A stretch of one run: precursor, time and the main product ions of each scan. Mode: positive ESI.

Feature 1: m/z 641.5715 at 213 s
115.085  12.5
120.067  8.3
127.086  10.9
129.101  100.0
155.081  11.8
181.096  8.6
183.147  12.1
195.110  8.3
198.122  14.4
199.106  26.9
210.161  11.4
216.133  41.0
226.117  27.9
227.102  34.4
227.133  10.0
256.165  33.6
269.122  12.7
297.192  23.3
298.166  10.4
315.202  48.0
316.200  15.3
352.163  13.3
370.171  10.9
498.265  14.5
540.305  14.1
593.333  9.5
593.766  8.9
611.343  8.4

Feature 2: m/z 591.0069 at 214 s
156.008  3.2
306.998  100.0
308.001  13.1
308.994  33.9
309.998  3.9

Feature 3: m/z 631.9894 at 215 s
110.068  28.8
116.070  25.6
129.064  25.9
129.100  70.8
155.078  87.5
155.113  26.8
157.093  44.9
169.092  32.0
199.107  100.0
201.066  42.2
213.079  27.3
226.116  30.5
227.098  68.6
258.142  28.5
266.148  28.5
268.124  31.5
286.133  30.7
295.171  28.5
296.174  31.7
336.148  29.0
341.169  33.2
367.187  27.6
370.697  57.8
421.203  30.7
427.158  25.9
466.225  38.8
586.311  36.8
630.326  32.9

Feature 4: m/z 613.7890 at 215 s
120.068  19.3
129.100  100.0
130.082  16.5
136.077  20.4
155.079  18.4
156.006  24.5
183.147  48.4
185.125  18.2
199.105  90.5
200.105  17.7
201.124  18.9
209.089  20.1
216.130  26.9
227.098  70.8
228.103  30.2
228.167  16.7
258.086  18.1
262.085  17.2
269.124  17.7
325.140  25.6
325.217  19.1
358.984  19.8
359.136  24.7
376.998  19.9
437.193  17.0
471.699  18.6
556.052  17.0
586.283  21.6

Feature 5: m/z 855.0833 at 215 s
115.085  23.5
129.100  59.6
183.146  23.8
198.118  45.2
199.104  41.4
204.092  17.4
216.131  100.0
226.115  54.1
226.149  27.4
227.096  43.5
256.160  34.9
269.118  17.1
285.016  24.8
287.202  24.2
297.188  39.6
315.197  81.2
316.197  23.5
370.171  19.8
454.260  20.4
498.260  27.9
540.304  20.8
561.837  20.8
593.331  43.5
611.343  20.1
692.804  21.9
707.304  17.7
707.816  20.4
837.445  21.9

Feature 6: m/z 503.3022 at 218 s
110.071  23.5
113.067  11.7
120.076  17.4
129.100  24.2
132.099  16.3
133.084  100.0
141.107  10.6
147.113  11.0
157.093  13.6
164.116  12.9
165.994  10.3
169.135  12.5
177.108  58.0
195.110  13.5
199.070  13.0
209.138  19.5
212.104  14.3
212.133  12.2
222.138  10.4
226.114  10.9
237.129  14.5
238.114  30.2
324.132  11.5
330.125  14.3
394.170  12.3
402.230  11.1
467.184  36.8
468.189  12.0

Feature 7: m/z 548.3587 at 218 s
129.100  100.0
130.045  16.7
130.104  18.7
133.084  33.8
136.074  38.5
153.101  18.2
159.081  20.3
171.076  17.5
172.105  26.9
177.110  17.7
183.149  17.5
185.087  25.9
199.067  16.6
199.106  15.9
201.117  17.4
211.141  20.5
215.132  23.4
226.118  29.5
240.133  58.2
242.113  17.2
243.129  16.4
247.073  17.2
258.136  17.5
405.209  21.6
424.208  25.2
463.232  22.3
494.011  22.1
548.360  20.8

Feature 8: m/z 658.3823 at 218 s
110.069  12.2
129.103  42.6
136.076  32.3
147.072  10.4
155.080  13.7
171.119  9.7
199.105  14.0
201.122  12.6
216.133  19.7
227.102  10.0
228.169  10.6
240.130  15.2
243.134  19.8
253.166  20.7
257.160  12.0
269.136  11.5
270.177  12.6
327.163  11.3
328.201  11.2
355.167  12.4
364.193  10.8
371.236  10.5
399.229  21.9
401.185  10.5
417.247  10.1
501.298  10.5
571.306  10.1
658.383  100.0

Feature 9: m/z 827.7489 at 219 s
102.053  7.7
106.048  4.4
129.101  100.0
130.104  8.4
183.147  14.8
185.090  9.9
187.070  8.0
187.142  4.3
209.090  6.9
211.142  7.1
213.085  12.9
215.137  4.7
216.133  8.5
217.079  8.8
226.117  31.3
240.133  15.2
244.127  20.7
258.106  8.9
258.141  5.6
308.158  6.5
313.184  10.3
325.183  4.6
344.124  7.6
355.159  4.6
415.163  5.0
442.226  5.0
544.202  7.2
585.248  6.7

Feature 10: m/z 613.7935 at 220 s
102.052  27.8
110.071  24.1
124.110  20.9
129.100  100.0
155.082  44.8
156.083  22.4
181.131  34.1
199.104  43.9
201.089  23.7
210.154  25.7
212.140  26.3
216.098  23.3
216.132  36.7
217.084  24.1
221.111  25.0
227.101  49.8
228.101  23.9
230.148  50.9
297.193  20.0
326.171  20.7
327.169  24.4
329.216  20.0
355.193  25.4
367.175  27.0
454.233  20.2
487.228  22.2
489.253  20.7
519.209  27.8

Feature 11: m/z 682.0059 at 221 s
110.071  28.9
115.087  26.4
129.100  52.4
130.064  28.6
130.103  13.5
132.084  13.1
136.074  19.3
158.090  13.6
159.091  100.0
160.094  13.3
175.118  47.0
187.071  15.8
199.109  18.3
201.085  13.2
209.105  16.6
216.129  12.1
221.098  11.6
226.117  12.1
227.102  14.5
257.159  13.5
266.122  21.9
360.183  11.9
372.202  12.4
426.238  12.0
439.730  22.5
484.195  11.4
622.025  20.3
682.010  12.2

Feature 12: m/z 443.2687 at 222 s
129.101  100.0
130.105  33.5
140.070  16.4
143.117  64.9
147.113  17.4
157.095  23.5
167.080  18.0
171.111  38.2
173.128  29.8
182.128  20.5
183.109  21.9
184.107  30.6
185.095  16.9
194.091  23.3
201.123  17.2
212.106  40.6
225.161  16.4
228.133  42.0
228.166  19.0
242.189  21.8
245.112  23.4
262.142  33.1
293.159  26.4
299.208  20.9
311.167  18.8
382.210  35.4
414.235  16.2
432.245  16.5

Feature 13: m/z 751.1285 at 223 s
101.066  26.3
120.080  45.8
129.100  100.0
146.091  36.6
156.076  34.3
181.096  22.1
205.067  22.3
209.091  21.7
227.102  22.7
230.146  19.9
257.126  31.1
274.097  22.5
295.140  21.9
323.174  25.5
355.158  21.3
356.139  21.7
368.156  22.3
386.173  20.1
420.222  28.7
451.228  22.1
452.216  23.1
456.712  33.9
457.221  21.7
532.149  23.3
539.280  34.9
540.006  21.9
549.272  29.1
729.935  22.7

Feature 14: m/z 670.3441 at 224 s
110.070  37.8
129.102  75.6
155.081  81.7
173.073  62.7
199.105  54.4
201.072  51.5
211.141  74.2
223.106  44.9
226.155  38.0
227.101  78.5
254.148  46.6
286.140  40.0
323.170  48.8
324.162  39.0
340.180  73.9
369.179  54.4
385.201  37.1
395.179  45.6
415.733  53.9
416.235  43.2
427.167  53.7
466.227  51.2
468.191  37.8
492.772  69.8
493.276  50.5
519.319  57.1
622.026  100.0
623.030  42.7

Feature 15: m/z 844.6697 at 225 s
102.052  17.4
129.102  100.0
130.106  13.6
183.153  19.1
198.123  22.4
199.106  29.2
210.158  16.7
212.097  11.7
213.091  21.8
216.132  60.2
226.118  44.2
227.102  30.4
227.141  11.9
230.147  22.1
244.126  14.7
256.167  12.5
258.090  15.1
269.126  13.3
297.188  20.2
315.200  63.4
360.144  12.5
370.170  15.2
487.233  22.3
498.266  17.4
562.321  12.7
593.340  11.8
611.343  12.1
836.454  11.9

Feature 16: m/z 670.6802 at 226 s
129.102  100.0
147.112  31.2
155.083  50.0
169.096  55.0
199.106  75.2
201.071  52.2
211.145  65.9
215.102  34.1
227.103  36.1
230.149  33.4
248.160  50.5
252.136  33.7
254.150  48.8
268.132  53.3
312.154  55.0
323.170  43.5
340.187  74.7
341.181  43.0
376.258  38.9
415.736  42.5
416.240  33.6
427.167  33.6
492.767  90.4
493.272  94.2
512.235  30.8
513.247  42.1
541.246  32.4
583.305  33.4

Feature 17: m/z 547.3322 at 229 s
120.079  12.9
121.081  14.4
129.067  10.9
129.102  72.6
133.085  100.0
136.076  10.4
141.062  10.3
155.081  12.2
159.075  17.6
177.112  32.3
183.119  10.2
183.153  10.5
187.142  10.5
198.125  10.0
200.136  12.1
212.100  10.2
213.085  13.3
221.133  14.0
226.120  14.6
230.153  17.2
231.106  9.9
240.135  13.9
244.130  11.3
281.152  9.9
286.143  13.9
396.259  10.4
456.207  10.0
547.327  10.5

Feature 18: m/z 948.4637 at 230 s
129.104  12.6
143.116  12.9
169.097  12.5
187.073  10.5
227.065  56.4
228.168  14.5
235.089  10.5
241.086  10.6
245.075  34.6
258.106  18.3
259.103  12.6
268.097  12.3
286.107  12.9
288.117  19.4
301.149  16.1
316.112  100.0
317.116  20.6
327.149  10.0
330.136  10.9
341.147  10.4
387.152  71.2
389.166  11.5
486.217  19.2
583.241  10.0
734.715  11.0
765.433  14.8
832.860  9.9
859.428  10.2

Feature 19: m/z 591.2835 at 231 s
104.052  11.7
110.071  43.4
129.100  15.3
132.098  16.8
158.090  11.9
186.080  16.3
199.105  12.9
203.140  14.3
209.138  18.5
212.101  39.5
215.136  12.4
224.102  12.7
237.132  14.8
238.117  35.7
264.177  13.1
280.171  14.6
284.122  17.9
308.170  100.0
309.174  15.3
310.112  14.2
330.129  14.1
346.192  13.2
351.207  16.7
368.191  15.9
397.205  36.5
398.201  13.1
467.184  21.4
538.223  22.2

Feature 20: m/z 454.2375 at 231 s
102.053  22.0
110.069  67.8
120.080  45.3
121.081  9.9
130.062  10.6
136.060  10.3
141.105  23.0
156.076  100.0
166.064  10.5
169.097  40.5
176.107  16.3
199.105  12.3
209.098  10.3
212.119  12.5
223.153  13.5
229.131  14.0
251.150  10.7
252.144  10.4
255.144  17.8
262.132  21.7
280.138  56.6
280.184  11.6
281.141  18.0
298.146  9.9
312.128  10.3
322.187  12.8
365.231  19.2
393.226  18.6

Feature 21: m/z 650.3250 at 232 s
110.072  30.9
120.079  46.9
129.102  100.0
156.075  77.6
169.133  34.8
180.110  36.4
181.098  72.8
199.107  30.4
208.105  49.0
209.090  84.9
226.118  46.7
227.102  43.7
230.148  35.7
231.099  32.3
259.085  63.4
282.141  48.5
301.147  34.5
306.143  37.1
323.169  41.0
355.158  34.8
356.136  83.1
357.139  30.0
452.211  73.7
453.218  37.1
456.714  44.6
457.209  42.6
485.180  39.6
506.754  41.2

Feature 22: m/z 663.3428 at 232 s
110.074  21.4
120.080  23.8
129.102  97.6
136.069  24.0
159.074  22.0
167.084  25.1
169.097  35.3
173.127  33.3
185.092  20.2
199.109  21.0
213.086  20.2
213.129  20.8
216.104  35.1
216.133  23.8
226.119  19.2
227.104  34.7
227.126  28.0
256.140  22.0
259.110  22.8
273.111  22.0
298.125  22.4
323.134  19.2
404.227  21.8
442.216  20.0
458.229  22.9
489.251  31.1
571.327  26.5
622.027  100.0

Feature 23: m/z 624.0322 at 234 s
475.991  3.2
477.988  4.7
540.005  12.5
558.015  4.0
622.029  100.0

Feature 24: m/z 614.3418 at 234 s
129.102  22.2
130.085  3.9
136.077  4.2
155.082  13.2
156.078  7.2
169.133  4.3
184.114  4.6
186.086  4.4
197.130  7.1
199.110  7.4
201.124  4.3
213.085  4.3
215.142  5.1
225.125  3.7
226.118  8.2
227.104  4.6
227.151  4.2
231.095  7.1
240.136  5.9
248.164  4.7
258.149  4.6
284.138  3.9
311.208  3.9
339.203  3.6
341.185  3.8
355.160  4.5
369.188  3.6
614.342  100.0

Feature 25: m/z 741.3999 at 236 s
119.046  23.4
129.101  100.0
130.104  26.2
136.076  30.9
147.112  36.1
181.095  75.7
197.124  23.8
199.106  44.3
208.106  51.4
209.091  24.5
210.098  23.8
212.143  25.7
227.103  23.1
230.150  25.7
248.158  42.7
257.166  23.1
315.200  39.4
323.167  33.0
355.155  27.8
385.177  28.5
422.224  26.9
446.257  35.1
452.214  48.1
565.293  23.6
628.849  58.5
629.346  37.7
629.846  31.1
732.904  26.9

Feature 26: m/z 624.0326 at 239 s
477.988  4.6
540.005  11.9
558.015  3.8
622.029  100.0

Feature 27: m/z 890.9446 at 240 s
116.068  56.7
129.102  100.0
141.101  26.4
169.096  22.4
173.074  23.1
183.151  27.2
199.112  52.6
201.066  27.9
211.143  85.4
216.096  30.6
227.101  58.4
228.101  23.9
240.135  36.8
272.170  23.5
290.167  35.4
340.186  68.2
370.447  24.3
433.223  29.9
434.204  23.3
601.309  23.9
620.826  26.2
654.359  27.4
721.353  31.6
721.849  30.2
755.388  55.9
756.389  25.1
856.442  24.7
890.946  97.5

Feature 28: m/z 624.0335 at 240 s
393.969  3.2
475.993  3.0
477.988  5.5
540.005  11.8
558.016  4.1
622.029  100.0

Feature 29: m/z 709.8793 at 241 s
102.055  16.0
129.101  100.0
136.075  20.4
155.080  39.1
169.133  30.0
171.112  15.7
173.129  19.3
178.048  15.6
187.108  15.9
187.141  15.5
197.128  55.4
199.105  25.0
201.067  14.1
207.115  17.8
226.123  20.1
227.106  33.6
230.149  40.1
240.136  17.3
250.113  15.8
296.191  17.1
311.208  17.8
323.171  16.3
329.217  44.8
370.697  39.6
371.196  16.5
586.322  17.1
643.337  15.1
660.365  17.6

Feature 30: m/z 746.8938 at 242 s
101.069  17.1
129.100  100.0
136.074  28.1
155.080  29.6
155.120  14.7
169.131  19.2
173.078  18.0
226.114  19.6
227.106  20.1
230.149  14.7
240.132  17.1
286.136  18.7
295.175  23.2
363.202  18.1
363.707  18.0
369.174  15.9
451.225  17.6
474.272  21.5
492.277  36.8
493.281  19.5
546.298  14.0
548.284  15.9
553.295  17.4
571.320  17.8
580.280  16.9
688.400  16.7
725.393  52.7
726.394  28.6

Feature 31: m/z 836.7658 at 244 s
115.089  27.1
129.101  42.7
157.097  15.3
169.133  100.0
170.140  18.3
173.076  16.1
173.130  14.9
197.126  47.9
199.106  35.8
212.142  16.5
227.103  20.7
240.136  19.9
290.146  15.6
318.143  24.6
323.171  14.3
326.174  14.7
401.179  14.4
419.194  21.2
421.220  18.5
440.245  16.3
498.264  16.7
586.318  14.5
613.317  17.2
642.357  17.6
643.328  19.7
660.369  32.1
740.388  74.8
741.392  21.2

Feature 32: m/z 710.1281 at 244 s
110.070  47.7
129.102  100.0
130.105  24.5
136.075  37.5
141.104  22.5
155.080  56.0
169.134  58.8
171.080  22.7
185.091  26.2
195.070  22.1
197.128  72.4
198.127  23.1
201.123  34.7
212.137  28.4
224.099  22.1
226.118  38.3
226.153  23.5
227.102  40.8
230.150  33.7
231.156  23.5
240.133  30.0
258.142  25.0
329.216  32.5
341.186  29.6
370.702  47.5
419.190  35.1
547.284  32.5
566.329  21.9

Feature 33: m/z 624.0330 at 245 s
393.970  3.3
475.993  3.4
477.988  5.6
540.006  12.5
558.015  4.3
622.029  100.0

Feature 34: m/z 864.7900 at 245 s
129.100  53.8
155.083  23.3
169.134  85.2
181.096  17.9
197.127  100.0
198.129  27.5
199.107  31.4
212.139  20.4
226.117  19.2
227.102  29.7
230.150  18.2
240.137  18.2
275.167  16.4
278.189  16.8
296.195  51.3
306.144  23.0
340.182  16.4
356.198  19.5
363.195  17.9
419.193  21.3
486.256  20.7
521.240  16.7
643.387  16.7
660.374  21.2
691.869  17.3
725.394  35.1
826.437  30.4
827.450  23.8

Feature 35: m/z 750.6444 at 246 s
129.102  87.0
136.074  25.6
155.080  32.6
169.132  21.1
192.100  16.2
197.131  23.7
199.107  17.4
227.102  16.2
230.150  29.3
237.121  16.9
240.138  17.2
265.117  24.7
268.128  38.9
275.172  16.2
341.180  15.7
370.701  37.3
371.200  25.8
393.212  27.9
466.224  20.7
474.270  30.8
492.279  100.0
493.281  22.4
547.283  24.0
586.313  30.2
643.343  41.0
688.398  18.0
740.393  89.6
741.392  35.8

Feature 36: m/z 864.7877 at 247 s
110.074  20.1
115.081  25.6
116.071  27.4
120.078  21.2
129.101  88.8
155.084  22.6
169.134  23.3
197.128  100.0
199.107  29.7
228.171  23.5
230.147  23.7
295.147  18.7
297.188  21.0
318.143  22.8
323.170  23.3
393.248  21.0
510.579  19.9
547.289  28.8
548.253  21.0
579.282  21.0
687.355  23.1
725.385  40.4
726.385  25.6
779.138  21.5
786.385  20.5
803.416  20.1
826.451  19.9
859.982  22.6

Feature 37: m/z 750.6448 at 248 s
129.102  100.0
136.074  32.3
155.081  30.2
169.134  27.1
197.128  14.6
230.150  25.0
237.123  14.9
258.144  15.6
265.115  16.9
268.127  27.3
318.144  14.8
323.169  21.9
357.213  13.8
370.700  39.0
371.202  16.6
393.211  19.5
464.286  17.3
466.228  19.2
474.272  24.6
492.280  63.5
493.281  26.0
547.288  18.5
586.318  25.8
589.331  17.3
643.338  34.2
688.399  22.1
740.392  89.3
741.393  40.8

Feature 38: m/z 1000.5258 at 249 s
129.066  28.0
129.103  48.2
130.108  18.7
169.131  23.8
173.073  19.7
183.118  18.2
185.099  18.4
214.115  17.9
323.170  27.8
325.150  20.6
339.207  21.6
375.193  26.5
393.206  24.1
393.215  22.6
428.028  17.9
474.262  34.6
492.278  100.0
544.821  19.2
547.294  27.3
642.364  19.4
660.385  24.1
689.396  26.5
730.287  17.9
740.390  19.2
741.387  30.5
746.290  19.2
997.822  23.3
1000.537  41.3

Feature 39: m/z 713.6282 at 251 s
102.052  19.0
110.070  41.7
127.086  26.3
129.100  89.2
148.063  30.7
155.081  50.1
167.081  26.8
169.133  100.0
171.112  30.0
183.148  22.4
197.128  70.8
199.106  30.9
201.069  27.9
214.155  52.1
226.122  20.7
230.147  57.5
238.117  21.3
254.152  22.7
312.154  31.0
318.143  21.2
323.173  20.8
329.219  26.4
369.176  35.4
378.201  22.2
401.174  20.0
482.228  18.9
547.287  20.7
660.367  18.6

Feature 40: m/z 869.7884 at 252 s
129.101  10.9
169.134  31.2
170.138  6.8
197.127  100.0
198.131  9.4
199.108  8.6
201.067  9.0
257.160  6.8
296.196  17.6
318.144  8.7
323.172  8.4
370.706  8.5
386.199  7.1
402.180  7.0
418.226  7.6
419.191  10.7
468.244  8.0
468.272  6.5
547.288  7.3
586.313  11.6
613.314  8.2
642.359  13.5
660.375  12.2
723.361  6.5
740.394  34.8
741.396  17.7
743.404  8.7
869.792  10.3

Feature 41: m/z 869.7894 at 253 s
116.069  11.5
129.100  17.7
155.081  12.2
169.133  78.8
170.137  11.9
197.127  100.0
198.129  17.7
199.106  11.5
201.070  17.6
227.102  14.7
230.152  15.2
257.160  12.5
268.133  19.4
296.195  51.4
323.171  15.9
391.200  11.9
401.182  13.2
418.222  11.7
466.224  13.0
547.284  17.1
660.365  26.4
661.373  11.8
691.364  11.6
740.392  51.0
741.400  19.6
841.439  14.8
842.446  12.9
869.783  14.1

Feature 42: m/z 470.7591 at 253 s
103.052  15.9
120.080  100.0
121.085  14.3
129.099  25.6
130.085  13.2
144.078  16.8
147.113  23.3
154.082  10.1
166.090  9.2
171.112  21.3
172.118  8.1
173.094  11.1
181.097  9.2
207.109  16.4
208.122  8.1
230.149  15.5
233.166  34.1
235.103  8.8
248.159  27.7
261.152  8.4
282.147  20.0
341.170  10.1
349.207  13.0
359.197  8.4
428.237  8.3
446.260  35.9
447.261  14.4
469.207  8.0

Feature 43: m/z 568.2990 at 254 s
119.061  16.1
120.078  22.3
127.092  24.5
129.102  37.2
130.083  21.9
135.028  21.3
136.076  100.0
143.082  20.7
176.220  20.3
193.100  32.7
199.103  20.7
212.136  23.9
217.080  20.3
219.082  20.5
221.089  23.3
226.154  34.1
237.134  31.1
240.134  20.9
241.122  20.2
251.150  17.8
254.159  21.5
275.130  22.5
299.682  17.8
337.191  16.6
348.119  28.0
417.187  17.0
443.258  16.8
471.324  20.0

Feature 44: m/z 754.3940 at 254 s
110.070  21.1
129.101  100.0
136.073  56.4
155.081  39.9
169.095  20.5
169.134  31.9
183.150  30.4
199.105  38.5
226.115  24.0
227.104  25.2
230.148  33.7
250.115  20.7
258.141  19.5
268.126  27.5
286.136  20.1
295.171  35.1
312.162  19.3
357.213  31.7
378.196  36.8
378.698  26.9
393.209  43.1
467.220  21.6
474.267  20.3
492.277  54.0
601.315  31.9
622.030  23.5
659.335  25.6
688.404  24.1

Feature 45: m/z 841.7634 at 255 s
110.070  38.9
127.086  17.3
129.103  34.1
156.087  17.3
169.133  100.0
173.070  19.1
197.127  42.1
219.135  20.5
225.112  21.8
226.118  21.6
227.101  22.5
250.119  17.1
259.088  17.9
268.175  16.6
290.149  28.6
387.198  18.5
403.219  40.6
427.162  19.1
543.766  16.8
547.287  22.5
593.307  20.7
622.036  21.3
660.376  36.4
744.872  28.5
745.372  19.6
755.386  26.0
825.436  17.7
831.452  19.3

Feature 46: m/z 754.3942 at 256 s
115.086  14.8
129.101  100.0
136.074  34.1
155.081  41.0
167.082  16.7
173.131  20.3
201.071  14.7
201.123  15.3
227.102  17.0
230.151  19.2
237.121  25.6
252.132  17.8
268.131  20.9
312.155  16.0
318.141  23.3
323.172  21.1
357.209  16.4
378.200  48.2
378.699  25.1
393.212  20.5
484.246  15.4
492.280  59.9
493.289  15.7
601.316  17.9
658.339  21.4
659.335  15.3
660.372  22.4
688.398  24.5

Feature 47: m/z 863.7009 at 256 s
101.070  16.6
132.075  18.2
173.091  18.3
173.128  100.0
174.132  11.3
183.148  23.9
199.107  10.3
200.140  13.0
201.123  97.2
211.146  20.3
212.100  12.5
228.134  13.6
243.109  18.7
252.136  9.3
258.107  24.0
272.160  59.5
273.160  16.8
312.187  13.3
325.184  35.7
329.183  9.3
342.176  12.0
342.208  10.7
355.199  13.7
373.207  27.5
413.219  9.3
453.246  22.7
552.315  12.5
553.315  9.5

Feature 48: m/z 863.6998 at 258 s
129.100  20.7
171.113  13.7
173.092  23.1
173.128  100.0
174.131  20.2
183.150  29.0
200.136  14.6
201.122  82.6
202.127  16.6
211.143  48.1
228.170  15.6
243.109  27.3
254.141  15.9
259.092  15.4
272.160  45.3
273.162  13.2
276.118  15.8
294.178  13.6
325.148  17.5
325.187  24.4
342.174  13.9
355.197  16.7
373.211  16.8
453.242  23.3
454.242  14.3
456.708  14.6
540.312  13.2
606.325  13.5

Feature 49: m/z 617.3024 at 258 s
110.071  31.4
120.081  21.0
129.102  25.3
136.076  25.5
147.110  11.5
159.075  17.2
166.061  17.3
186.089  9.3
189.086  9.1
192.103  11.9
200.104  12.1
207.122  16.4
235.118  36.5
237.123  100.0
238.126  16.1
246.181  13.4
265.117  28.0
297.117  9.4
331.165  12.6
393.969  11.1
441.192  9.9
455.983  9.1
475.990  14.0
477.988  12.8
525.248  10.6
534.242  9.1
540.004  37.7
558.009  13.2

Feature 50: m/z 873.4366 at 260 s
120.082  25.6
129.104  48.8
130.049  23.8
169.130  33.7
170.134  26.7
197.128  100.0
201.122  22.2
204.087  23.6
207.111  52.8
214.082  24.7
226.117  23.6
235.105  27.2
242.113  41.8
252.136  38.6
261.123  33.3
296.192  32.6
304.126  30.8
313.151  31.7
322.137  29.9
355.198  26.5
387.161  47.9
400.191  24.5
405.179  27.0
458.200  26.1
468.254  22.2
494.216  36.9
642.353  24.3
660.376  25.6

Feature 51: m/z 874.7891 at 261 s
126.054  10.9
129.101  20.8
155.082  20.8
169.134  45.4
170.134  11.3
171.078  11.2
197.128  100.0
198.132  14.1
199.104  11.3
201.068  11.0
227.104  16.2
228.106  9.9
230.148  14.9
268.203  10.6
278.185  10.4
296.194  32.7
318.143  12.5
341.181  10.8
443.734  10.1
466.224  12.7
468.241  10.0
547.285  26.6
548.285  12.3
660.372  25.8
755.389  36.7
756.396  16.2
757.402  15.2
856.447  13.6

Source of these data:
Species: Homo sapiens
Instrument: maXis
Material: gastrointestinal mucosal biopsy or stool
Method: aqueous extract, maXis
Data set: Human dataset
Repository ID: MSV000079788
